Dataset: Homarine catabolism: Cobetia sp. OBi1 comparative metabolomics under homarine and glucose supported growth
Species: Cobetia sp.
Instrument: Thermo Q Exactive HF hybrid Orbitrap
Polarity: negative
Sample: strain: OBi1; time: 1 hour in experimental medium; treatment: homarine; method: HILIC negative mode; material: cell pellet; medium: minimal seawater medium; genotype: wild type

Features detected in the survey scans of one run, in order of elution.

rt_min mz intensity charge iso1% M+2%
14.08 339.904 1.3e5 - - -
14.12 138.984 1.2e5 - - -
14.12 134.915 9.6e4 - - -
14.13 131.035 2.5e5 - - -
14.13 63.999 1.6e5 - - -
14.15 122.035 1.7e5 - - -
14.15 162.066 1.1e5 - - -
14.17 66.009 1.4e5 - - -
14.19 259.840 2.6e5 - - -
14.19 149.008 4.1e4 - - -
14.21 196.885 2.2e5 - - -
14.21 179.882 8.2e4 - - -
14.21 78.918 7.8e4 - - -
14.22 74.992 1.0e5 - - -
14.24 127.896 3.8e4 - - -
14.26 61.001 2.8e5 - - -
14.26 409.001 1.8e5 - - -
14.26 264.943 8.6e4 - - -
14.26 288.987 6.6e4 - - -
14.28 294.993 2.6e5 - - -
14.28 122.035 1.9e5 - - -
14.28 252.915 1.5e5 - - -
14.28 76.987 1.4e5 - - -
14.28 528.950 7.0e4 - - -
14.28 348.903 4.9e4 - - -
14.28 374.899 3.6e4 - - -
14.30 270.926 2.7e5 - - -
14.30 336.859 1.3e5 - - -
14.30 372.971 1.2e5 - - -
14.30 293.997 7.0e4 - - -
14.30 166.974 5.1e4 - - -
14.30 492.879 5.1e4 - - -
14.30 358.841 2.9e4 - - -
14.31 129.018 5.8e4 - - -
14.31 260.874 4.8e4 - - -
14.31 272.922 3.7e4 - - -
14.33 238.891 9.9e4 - - -
14.35 231.000 5.2e4 - - -
14.35 147.029 4.0e4 - - -
14.35 216.918 3.1e4 - - -
